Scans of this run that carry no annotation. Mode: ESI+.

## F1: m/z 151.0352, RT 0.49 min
20-100%:
86.992, 100.024, 105.003, 110.009, 123.014, 128.019, 146.030
5-20%:
82.013, 87.993, 88.991

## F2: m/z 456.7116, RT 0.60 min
20-100%:
164.921, 222.879
5-20%:
96.922, 112.895, 169.987, 180.897, 224.875, 306.857
0-5%:
244.871, 282.835

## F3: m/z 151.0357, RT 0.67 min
20-100%:
82.013, 86.992, 100.024, 105.003, 110.008, 128.019, 146.031
5-20%:
96.988, 106.005, 123.014

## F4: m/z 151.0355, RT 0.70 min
20-100%:
82.014, 86.992, 100.024, 105.003, 110.008, 123.014, 128.019, 146.030
5-20%:
87.993, 96.988

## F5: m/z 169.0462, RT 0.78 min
20-100%:
84.959, 86.992, 105.003
5-20%:
100.024, 102.969, 123.013, 128.021, 133.982, 142.985, 145.035

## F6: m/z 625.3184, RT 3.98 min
20-100%:
622.028, 623.032
5-20%:
86.096, 189.087, 254.150, 267.134, 318.146, 540.006
0-5%:
120.081, 477.989

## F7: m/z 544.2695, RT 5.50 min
20-100%:
544.269
0-5%:
136.077

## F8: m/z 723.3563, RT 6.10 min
20-100%:
723.356
5-20%:
184.073, 398.243, 561.302
0-5%:
86.095, 399.247, 562.299

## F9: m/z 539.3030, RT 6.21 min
20-100%:
184.074
5-20%:
104.107, 124.999
0-5%:
86.096, 146.982, 185.078, 258.115, 441.338, 459.348, 524.317

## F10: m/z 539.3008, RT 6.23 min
20-100%:
104.107, 184.074
5-20%:
125.000
0-5%:
86.097, 185.078, 258.111, 441.333, 459.344, 524.314

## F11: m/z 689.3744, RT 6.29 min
20-100%:
689.371
5-20%:
184.074, 527.328, 546.256
0-5%:
485.209, 516.311, 547.265

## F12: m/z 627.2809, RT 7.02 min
20-100%:
401.267, 402.270, 624.035
5-20%:
149.022, 184.074, 325.238, 445.291, 625.048
0-5%:
497.310, 569.279

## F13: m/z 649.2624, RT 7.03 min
20-100%:
184.074, 649.262
5-20%:
270.990
0-5%:
198.966, 646.335

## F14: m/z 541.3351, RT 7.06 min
20-100%:
184.075, 541.336
5-20%:
146.982, 200.952, 485.264
0-5%:
125.001

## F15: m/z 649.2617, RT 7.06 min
20-100%:
184.074, 649.264
5-20%:
124.999, 185.076, 270.987, 313.273, 527.239

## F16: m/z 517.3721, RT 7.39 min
20-100%:
517.373
5-20%:
515.323
0-5%:
184.072

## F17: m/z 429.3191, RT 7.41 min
20-100%:
429.319
5-20%:
90.976, 158.964, 313.274

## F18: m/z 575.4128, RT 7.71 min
20-100%:
575.415
5-20%:
313.275
0-5%:
198.976, 199.060, 314.281, 353.261, 371.161

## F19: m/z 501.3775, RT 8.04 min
20-100%:
501.376
5-20%:
158.963
0-5%:
226.951

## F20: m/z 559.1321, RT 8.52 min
20-100%:
559.131
5-20%:
184.889

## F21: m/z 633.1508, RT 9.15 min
20-100%:
633.152
0-5%:
145.049, 264.271, 284.814

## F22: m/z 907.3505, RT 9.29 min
20-100%:
907.349
0-5%:
284.815

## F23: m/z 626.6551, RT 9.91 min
20-100%:
623.031, 624.033
5-20%:
190.902, 393.975, 477.987, 540.006, 541.013, 542.013, 559.024, 625.038

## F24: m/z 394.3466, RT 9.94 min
20-100%:
394.350
5-20%:
134.099, 322.252
0-5%:
323.255

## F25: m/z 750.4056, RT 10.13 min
20-100%:
709.382, 710.383, 711.379, 712.382
5-20%:
713.389
0-5%:
190.902, 284.822, 495.303, 693.346, 695.355

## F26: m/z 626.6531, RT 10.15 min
20-100%:
190.902, 623.031, 624.033
5-20%:
416.978, 477.994, 541.010, 542.008, 559.019, 625.038
0-5%:
191.904

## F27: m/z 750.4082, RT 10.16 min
20-100%:
709.381, 710.384, 711.382
5-20%:
284.815, 712.384
0-5%:
162.908, 190.903, 323.153, 693.346, 713.389

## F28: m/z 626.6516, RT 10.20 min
20-100%:
190.902, 623.033, 624.035
5-20%:
191.904, 393.975, 478.987, 540.008, 541.011, 542.012, 625.034

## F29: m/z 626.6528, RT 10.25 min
20-100%:
190.902, 623.032, 624.032
5-20%:
288.999, 393.974, 394.971, 540.014, 541.017, 542.010, 625.031

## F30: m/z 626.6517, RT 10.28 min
20-100%:
190.901, 541.005, 623.033, 624.035
5-20%:
269.938, 476.995, 478.995, 542.014, 559.021, 625.046

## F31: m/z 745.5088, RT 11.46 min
20-100%:
83.059, 200.953
5-20%:
84.064, 158.964, 216.922, 226.953, 336.925, 347.098

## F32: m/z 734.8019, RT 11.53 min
20-100%:
226.952
5-20%:
90.977, 158.964, 294.939, 362.927
0-5%:
227.954, 430.919, 691.524

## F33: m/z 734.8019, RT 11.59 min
20-100%:
158.964, 226.952
5-20%:
90.976, 227.957, 294.940, 362.927
0-5%:
228.961, 392.887, 430.916

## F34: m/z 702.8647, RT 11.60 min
20-100%:
158.964, 226.952
5-20%:
90.976, 294.938, 362.927, 430.914
0-5%:
200.953

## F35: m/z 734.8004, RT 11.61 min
20-100%:
158.965, 226.953
5-20%:
90.976, 294.940, 362.929, 430.914
0-5%:
227.956, 392.886, 673.495, 691.525

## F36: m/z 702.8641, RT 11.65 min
20-100%:
158.965, 226.953
5-20%:
90.977, 227.955, 294.941, 362.928
0-5%:
159.968, 200.952, 228.957, 430.918

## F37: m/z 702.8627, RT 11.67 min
20-100%:
158.964, 226.952
5-20%:
90.976, 362.929, 430.914
0-5%:
161.019, 227.955, 228.951, 294.940

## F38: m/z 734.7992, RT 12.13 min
20-100%:
158.964, 226.953
5-20%:
90.975, 294.942, 362.926, 430.914
0-5%:
227.957, 228.952, 498.902, 691.511

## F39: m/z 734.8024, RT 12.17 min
20-100%:
158.964, 226.952
5-20%:
90.976, 362.927
0-5%:
227.954, 294.944, 430.913, 670.610, 673.497, 691.517

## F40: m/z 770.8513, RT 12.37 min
20-100%:
158.964, 226.952, 362.926
5-20%:
90.975, 200.953, 294.940, 430.911
0-5%:
227.953, 336.929, 347.095

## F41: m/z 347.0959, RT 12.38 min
20-100%:
347.096

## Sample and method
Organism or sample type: Kyphosus vaigiensis
MS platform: maXis
Preparation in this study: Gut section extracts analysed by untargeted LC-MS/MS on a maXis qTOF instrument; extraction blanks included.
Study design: Untargeted metabolomics of gut sections from Kyphosus fish fed monodiets of seaweeds (Sargassum, Gracilaria or a mixture) in captivity, compared with wild-caught fish. The design compares diets and gut sections.
Material: stomach
Treatment: Gracilaria diet
Setting: farmed
Study: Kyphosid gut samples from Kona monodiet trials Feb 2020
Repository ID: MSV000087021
